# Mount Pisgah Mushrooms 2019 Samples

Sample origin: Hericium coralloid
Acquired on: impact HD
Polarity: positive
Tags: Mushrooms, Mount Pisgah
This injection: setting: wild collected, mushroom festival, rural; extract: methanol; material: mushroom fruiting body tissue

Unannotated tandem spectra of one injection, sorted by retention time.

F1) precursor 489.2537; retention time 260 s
moz = np.array([354.1978, 316.1803, 128.0466, 358.1927, 400.2054, 355.2002, 230.0661, 425.2389, 317.1840, 401.2092])
height = np.array([100, 46, 46, 33, 33, 26, 12, 11, 11, 10])

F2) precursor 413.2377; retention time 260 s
moz = np.array([289.1065, 413.2368, 290.1098, 243.0977, 259.0988, 301.1028, 275.0880, 291.1165, 328.1733, 244.1006])
height = np.array([100, 46, 20, 7, 5, 4, 3, 3, 3, 3])

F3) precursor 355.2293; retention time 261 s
moz = np.array([231.0971, 355.2289, 232.1006, 201.0846, 216.0727, 243.0981])
height = np.array([100, 20, 14, 8, 6, 3])

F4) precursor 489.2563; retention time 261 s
moz = np.array([354.1973, 358.1921, 316.1801, 128.0477, 328.1798, 400.2056, 234.0602, 355.2033, 487.2548, 401.2101])
height = np.array([100, 82, 55, 39, 29, 27, 21, 19, 17, 14])

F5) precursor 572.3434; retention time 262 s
moz = np.array([370.2303, 572.3420, 371.2342, 352.1098, 398.2244, 254.0665, 569.3317, 372.2340, 570.3318, 328.1778])
height = np.array([100, 38, 27, 6, 5, 4, 4, 4, 3, 3])

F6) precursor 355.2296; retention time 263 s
moz = np.array([231.0974, 355.2295, 232.1005, 201.0847, 216.0728, 215.0148, 243.0977, 257.1143, 271.1316, 203.1001])
height = np.array([100, 27, 14, 8, 5, 5, 4, 4, 3, 2])

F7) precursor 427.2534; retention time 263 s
moz = np.array([427.2528, 354.1974, 303.1229, 372.1730, 230.0653, 368.1780, 355.2015, 316.1801, 304.1259, 342.1970])
height = np.array([100, 78, 67, 46, 34, 27, 19, 16, 15, 14])

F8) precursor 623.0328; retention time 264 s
moz = np.array([623.0319, 540.0037, 477.9855, 558.0156, 475.9880, 455.9836, 393.9639, 415.9671, 541.0069, 413.9714])
height = np.array([100, 79, 26, 25, 16, 16, 16, 10, 9, 9])

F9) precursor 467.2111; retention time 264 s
moz = np.array([400.2050, 467.2106, 401.2086, 422.1881, 354.1975, 276.0741, 230.0657, 423.1913, 416.1686, 355.2014])
height = np.array([100, 89, 42, 41, 33, 22, 13, 12, 10, 10])

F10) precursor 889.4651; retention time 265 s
moz = np.array([400.2053, 445.2278, 428.2013, 316.1803, 401.2091, 446.2301, 354.1983, 429.2048, 317.1836, 382.1929])
height = np.array([100, 82, 63, 34, 25, 22, 21, 17, 8, 7])

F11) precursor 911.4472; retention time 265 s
moz = np.array([400.2053, 467.2107, 464.2048, 401.2091, 468.2142, 354.1983, 445.2278, 428.2009, 465.2101, 316.1801])
height = np.array([100, 86, 37, 27, 25, 17, 13, 12, 11, 7])

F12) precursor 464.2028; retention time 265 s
moz = np.array([400.2051, 401.2087, 354.1978, 276.0743, 402.2113, 355.2010, 372.1723, 230.0656, 277.0788, 422.1880])
height = np.array([100, 27, 16, 10, 4, 4, 4, 3, 2, 2])

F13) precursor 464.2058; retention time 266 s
moz = np.array([400.2049, 276.0742, 401.2084, 354.1974, 230.0655, 277.0790, 302.0912, 372.1722, 288.0745, 402.2113])
height = np.array([100, 32, 28, 15, 10, 8, 7, 6, 5, 4])

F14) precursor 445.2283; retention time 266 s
moz = np.array([354.1976, 316.1801, 355.2011, 230.0657, 400.2042, 192.0479, 317.1826, 401.2071, 356.2039, 382.1957])
height = np.array([100, 33, 26, 25, 20, 10, 7, 6, 5, 4])

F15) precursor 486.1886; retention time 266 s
moz = np.array([422.1870, 486.1888, 395.1614, 423.1891, 350.1652, 396.1679, 342.1955, 368.1766, 364.1779, 386.1881])
height = np.array([100, 50, 44, 35, 18, 13, 10, 9, 9, 8])

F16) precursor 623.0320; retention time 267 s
moz = np.array([623.0313, 540.0037, 477.9843, 558.0139, 475.9901, 455.9822, 393.9627, 413.9694, 415.9670, 331.9449])
height = np.array([100, 81, 31, 24, 16, 15, 14, 9, 8, 7])

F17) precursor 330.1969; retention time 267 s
moz = np.array([206.0637, 330.1961, 232.0810, 246.0976, 207.0695, 192.0468, 218.0644, 178.0664, 244.1195, 175.0427])
height = np.array([100, 62, 31, 20, 16, 16, 16, 14, 10, 9])

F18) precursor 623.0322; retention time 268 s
moz = np.array([623.0317, 540.0037, 477.9844, 558.0134, 475.9913, 354.1979, 455.9843, 386.1871, 331.9447, 393.9630])
height = np.array([100, 85, 32, 27, 16, 15, 14, 13, 13, 12])

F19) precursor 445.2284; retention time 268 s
moz = np.array([354.1978, 316.1807, 355.2002, 230.0661, 400.2043, 192.0479, 190.0317, 317.1823, 401.2092, 191.0157])
height = np.array([100, 36, 32, 29, 22, 14, 12, 8, 7, 5])

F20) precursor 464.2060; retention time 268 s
moz = np.array([400.2051, 276.0742, 401.2089, 354.1944, 302.0928, 218.0642, 230.0639, 192.0487, 422.1843, 355.1967])
height = np.array([100, 28, 23, 12, 11, 9, 8, 7, 7, 7])

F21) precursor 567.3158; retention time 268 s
moz = np.array([384.2457, 408.2214, 385.2492, 328.1811, 409.2253, 342.1972, 567.3137, 565.2899, 329.1860, 284.0880])
height = np.array([100, 48, 32, 17, 13, 5, 5, 5, 3, 3])

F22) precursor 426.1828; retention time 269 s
moz = np.array([426.1825, 408.1717, 409.1755, 358.1953, 328.1806, 416.1690, 218.0645, 398.1570, 380.1516, 422.1761])
height = np.array([100, 37, 8, 7, 7, 7, 5, 5, 4, 3])

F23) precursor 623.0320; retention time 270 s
moz = np.array([623.0316, 540.0031, 418.2318, 477.9857, 558.0150, 620.3448, 475.9884, 455.9817, 386.1876, 393.9646])
height = np.array([100, 83, 30, 28, 26, 20, 20, 17, 15, 14])

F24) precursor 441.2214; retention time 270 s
moz = np.array([354.1975, 282.0643, 317.0921, 177.0352, 299.0796, 190.0330, 241.0720, 320.1376, 289.0944, 400.2063])
height = np.array([100, 81, 77, 59, 50, 47, 43, 37, 31, 30])

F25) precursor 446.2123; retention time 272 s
moz = np.array([354.1978, 230.0657, 355.2010, 400.2049, 316.1799, 231.0692, 401.2079, 202.0690, 356.2035, 382.1938])
height = np.array([100, 29, 28, 16, 5, 5, 5, 3, 3, 2])

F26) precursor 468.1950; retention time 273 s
moz = np.array([468.1950, 354.1979, 422.1869, 458.1799, 230.0660, 355.2004, 440.1696, 459.1845, 400.2066, 390.1520])
height = np.array([100, 16, 9, 7, 6, 5, 3, 3, 3, 2])

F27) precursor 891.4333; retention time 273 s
moz = np.array([400.2055, 446.2124, 354.1979, 401.2083, 428.2006, 447.2158, 355.2021, 429.2046, 328.1809, 382.1949])
height = np.array([100, 81, 32, 27, 26, 24, 7, 7, 7, 6])

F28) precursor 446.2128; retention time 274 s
moz = np.array([354.1978, 230.0656, 355.2008, 400.2045, 328.1806, 231.0696, 316.1802, 401.2083, 356.2047, 202.0687])
height = np.array([100, 33, 27, 15, 13, 6, 5, 4, 3, 3])

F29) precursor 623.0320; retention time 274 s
moz = np.array([623.0316, 540.0032, 477.9856, 558.0153, 475.9892, 393.9646, 455.9828, 413.9720, 415.9681, 541.0058])
height = np.array([100, 91, 34, 26, 19, 17, 16, 11, 11, 10])

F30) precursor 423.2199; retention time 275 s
moz = np.array([382.1915, 360.2099, 383.1953, 342.1965, 218.0650, 423.2224, 404.1693, 236.0751, 361.2119, 388.1863])
height = np.array([100, 34, 26, 13, 13, 13, 10, 10, 9, 8])

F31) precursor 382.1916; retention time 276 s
moz = np.array([382.1906, 262.0947, 244.0821, 288.1106, 274.0942, 302.1281, 234.0964, 214.0706, 263.1019, 216.0852])
height = np.array([100, 63, 40, 12, 9, 9, 6, 6, 5, 4])

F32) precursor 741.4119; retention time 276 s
moz = np.array([382.1918, 383.1951, 360.2088, 386.2252, 384.1979])
height = np.array([100, 26, 11, 7, 4])

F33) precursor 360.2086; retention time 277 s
moz = np.array([218.0650, 360.2084, 236.0764, 342.1972, 190.0681, 219.0702, 244.0824, 230.0658, 258.0983, 204.0484])
height = np.array([100, 66, 52, 49, 24, 23, 13, 12, 10, 10])

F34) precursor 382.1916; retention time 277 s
moz = np.array([382.1906, 191.0156, 262.0937, 244.0815, 262.0550, 288.1111, 302.1250, 234.0621, 248.0773, 274.0895])
height = np.array([100, 46, 32, 16, 13, 10, 9, 7, 7, 6])

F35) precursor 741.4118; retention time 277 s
moz = np.array([382.1916, 383.1947, 328.1811, 374.1890, 355.1412, 383.2483, 622.0253, 370.2334, 381.2386, 384.2487])
height = np.array([100, 26, 10, 8, 7, 6, 6, 6, 4, 3])

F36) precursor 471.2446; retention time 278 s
moz = np.array([328.1808, 329.1824, 204.0488, 386.1530, 448.1577, 206.0664, 404.1697, 468.2003, 418.1554, 192.0485])
height = np.array([100, 21, 11, 9, 8, 8, 7, 7, 6, 5])

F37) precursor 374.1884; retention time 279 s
moz = np.array([328.1807, 204.0481, 206.0638, 329.1841, 205.0535, 176.0508, 174.0352, 299.1526, 230.0656, 374.1879])
height = np.array([100, 79, 23, 18, 15, 7, 6, 5, 4, 4])

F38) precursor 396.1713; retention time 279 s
moz = np.array([396.1710, 190.0309, 160.0186, 314.1631, 86.0331, 192.0467, 328.1798, 252.1187, 275.0888, 232.0806])
height = np.array([100, 43, 14, 10, 6, 6, 5, 5, 5, 4])

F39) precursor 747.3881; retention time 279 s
moz = np.array([328.1810, 374.1881, 375.1918, 329.1838, 360.2097, 330.1851, 376.1939, 204.0505, 437.1837, 432.1710])
height = np.array([100, 86, 24, 22, 6, 3, 3, 3, 2, 2])

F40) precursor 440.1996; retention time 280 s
moz = np.array([243.0503, 299.0803, 317.0910, 217.0693, 241.0715, 287.0795, 271.0831, 259.0824, 177.0353, 288.0863])
height = np.array([100, 85, 48, 46, 38, 30, 24, 22, 21, 20])

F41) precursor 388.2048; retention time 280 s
moz = np.array([328.1808, 204.0481, 329.1846, 206.0636, 205.0531, 330.1871, 370.1920, 192.0465, 299.1518, 244.0820])
height = np.array([100, 34, 21, 13, 6, 4, 3, 3, 3, 2])

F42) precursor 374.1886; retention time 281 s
moz = np.array([328.1803, 204.0481, 316.1798, 206.0628, 192.0471, 329.1837, 205.0533, 164.0496, 174.0357, 176.0524])
height = np.array([100, 59, 30, 22, 21, 20, 13, 8, 5, 5])

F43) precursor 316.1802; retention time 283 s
moz = np.array([192.0475, 164.0502, 316.1809, 218.0657, 193.0537, 204.0488, 178.0306, 232.0843, 165.0514, 137.0363])
height = np.array([100, 84, 44, 19, 17, 16, 15, 12, 8, 7])

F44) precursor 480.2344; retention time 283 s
moz = np.array([434.2273, 435.2307, 310.0966, 204.0482, 311.1009, 328.1806, 107.0232, 436.2350, 190.0317, 282.0998])
height = np.array([100, 34, 28, 13, 7, 5, 5, 5, 4, 3])

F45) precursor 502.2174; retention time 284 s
moz = np.array([502.2181, 358.1930, 370.2298, 234.0610, 359.1959, 371.2332, 368.1779, 434.2255, 310.0956, 435.2315])
height = np.array([100, 98, 84, 19, 19, 17, 9, 8, 4, 3])

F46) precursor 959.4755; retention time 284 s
moz = np.array([434.2289, 480.2342, 481.2380, 435.2333, 337.2636, 502.2161, 482.2400, 544.2660, 436.2315, 356.1773])
height = np.array([100, 76, 27, 24, 8, 5, 5, 4, 4, 4])

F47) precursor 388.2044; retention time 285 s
moz = np.array([342.1971, 218.0648, 343.2004, 219.0697, 190.0680, 244.0822, 344.2032, 230.0658, 388.2046])
height = np.array([100, 42, 21, 9, 7, 4, 3, 2, 2])

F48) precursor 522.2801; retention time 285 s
moz = np.array([337.2639, 342.1979, 338.2675, 154.9891, 173.0004, 350.2603, 98.9572, 263.2241, 343.2001, 88.0116])
height = np.array([100, 29, 27, 16, 16, 15, 13, 10, 9, 8])

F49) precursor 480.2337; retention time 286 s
moz = np.array([342.1975, 434.2281, 337.2644, 435.2309, 310.0965, 343.2007, 338.2686, 218.0640, 204.0460, 388.2074])
height = np.array([100, 73, 45, 28, 22, 16, 11, 11, 8, 7])

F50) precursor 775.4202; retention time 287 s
moz = np.array([342.1974, 388.2047, 343.2007, 389.2080, 344.2039, 390.2105])
height = np.array([100, 76, 23, 20, 3, 3])

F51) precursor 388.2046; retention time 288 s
moz = np.array([342.1971, 218.0648, 343.2004, 219.0703, 190.0678, 244.0825, 230.0660, 258.0995, 137.0372, 344.2039])
height = np.array([100, 53, 20, 11, 9, 5, 3, 3, 3, 2])

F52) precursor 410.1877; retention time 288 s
moz = np.array([410.1873, 408.2059, 199.1353, 352.2322, 384.2524, 351.2244, 375.1056, 207.0078, 131.0631, 86.0673])
height = np.array([100, 16, 6, 5, 5, 5, 4, 4, 4, 4])

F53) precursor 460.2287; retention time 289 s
moz = np.array([354.1980, 400.2047, 355.2011, 230.0655, 276.0736, 401.2065, 342.1979, 414.2238, 277.0780, 372.2151])
height = np.array([100, 56, 29, 25, 23, 18, 16, 9, 7, 6])

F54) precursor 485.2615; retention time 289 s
moz = np.array([342.1972, 343.1990, 482.2101, 483.2140, 218.0654, 184.0535, 344.2042, 422.1844, 416.1709, 436.2456])
height = np.array([100, 25, 24, 15, 12, 10, 5, 5, 4, 3])

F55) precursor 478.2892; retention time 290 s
moz = np.array([337.2652, 434.2270, 338.2675, 306.2696, 435.2332, 95.0574, 310.0965, 109.0761, 307.2721, 121.0771])
height = np.array([100, 35, 21, 20, 11, 8, 6, 5, 5, 5])

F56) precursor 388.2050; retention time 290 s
moz = np.array([342.1973, 218.0650, 343.2002, 219.0697, 190.0671, 244.0824, 344.2027, 258.1003, 230.0657, 137.0359])
height = np.array([100, 47, 23, 9, 6, 4, 3, 3, 3, 2])

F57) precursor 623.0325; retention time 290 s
moz = np.array([623.0317, 540.0037, 477.9850, 558.0168, 475.9901, 455.9811, 393.9644, 418.2312, 415.9662, 413.9715])
height = np.array([100, 87, 29, 26, 17, 16, 16, 16, 11, 11])

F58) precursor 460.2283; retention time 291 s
moz = np.array([354.1972, 230.0654, 355.2017, 400.2030, 414.2192, 231.0660, 168.0439, 276.0743, 356.2067, 382.1935])
height = np.array([100, 29, 25, 21, 8, 5, 3, 3, 3, 3])

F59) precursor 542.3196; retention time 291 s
moz = np.array([483.2446, 104.0807, 484.2470, 146.9596, 384.2458, 542.3203, 337.2650, 539.2704, 426.1823, 427.1855])
height = np.array([100, 36, 32, 21, 14, 14, 12, 11, 9, 6])

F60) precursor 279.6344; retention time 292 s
moz = np.array([184.0545, 104.0810, 112.9654, 180.9381, 162.9263, 130.9775, 198.9496, 192.9391, 136.9079, 228.9624])
height = np.array([100, 35, 26, 18, 18, 18, 17, 17, 16, 14])
